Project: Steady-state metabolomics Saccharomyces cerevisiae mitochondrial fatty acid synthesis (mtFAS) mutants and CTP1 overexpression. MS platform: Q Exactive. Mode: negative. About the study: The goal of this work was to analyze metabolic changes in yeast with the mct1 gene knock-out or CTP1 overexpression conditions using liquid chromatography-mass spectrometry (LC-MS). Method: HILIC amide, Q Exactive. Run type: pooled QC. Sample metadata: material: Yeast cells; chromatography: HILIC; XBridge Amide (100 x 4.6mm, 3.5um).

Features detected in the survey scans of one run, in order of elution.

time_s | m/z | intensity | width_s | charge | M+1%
64 | 99.926 | 1.9e6 | 2 | - | -
65 | 141.017 | 1.1e6 | 1 | - | -
65 | 161.914 | 4.4e6 | 1 | - | -
65 | 115.921 | 3.8e6 | 2 | 1 | 11
65 | 125.929 | 2.2e6 | 1 | - | -
65 | 160.893 | 1.7e6 | 2 | - | -
65 | 159.894 | 1.6e6 | 2 | - | -
65 | 156.895 | 1.5e6 | 2 | - | -
65 | 94.981 | 1.3e6 | 1 | - | -
65 | 78.959 | 1.1e6 | 1 | - | -
65 | 132.031 | 1.0e6 | 1 | - | -
65 | 98.025 | 4.1e6 | 2 | - | -
65 | 135.895 | 3.9e6 | 1 | - | -
65 | 162.894 | 2.4e6 | 2 | - | -
65 | 255.233 | 2.1e6 | 1 | - | -
65 | 117.929 | 2.1e6 | 10 | 1 | 8
65 | 165.935 | 1.9e6 | 1 | - | -
65 | 158.939 | 1.8e6 | 2 | - | -
65 | 216.854 | 1.8e6 | 1 | - | -
65 | 132.901 | 1.7e6 | 1 | - | -
65 | 234.820 | 1.5e6 | 1 | - | -
65 | 201.026 | 1.5e6 | 1 | - | -
65 | 82.030 | 1.4e6 | 1 | - | -
65 | 128.036 | 1.3e6 | 5 | - | -
65 | 137.892 | 1.1e6 | 1 | - | -
65 | 197.886 | 1.0e6 | 1 | - | -
65 | 164.896 | 9.8e5 | 2 | - | -
65 | 260.839 | 5.7e6 | 1 | - | -
65 | 261.835 | 3.6e6 | 1 | - | -
65 | 283.264 | 2.8e6 | 3 | 1 | 21
65 | 180.883 | 1.6e6 | 1 | - | -
65 | 194.928 | 1.3e6 | 1 | - | -
65 | 232.883 | 1.1e6 | 2 | - | -
65 | 217.003 | 1.1e6 | 1 | - | -
66 | 138.971 | 3.5e6 | 2 | - | -
66 | 176.998 | 1.7e6 | 1 | - | -
66 | 82.041 | 3.4e6 | 1 | - | -
66 | 81.046 | 3.6e6 | 2 | - | -
67 | 82.030 | 4.6e6 | 2 | - | -
68 | 128.013 | 1.2e6 | 3 | - | -
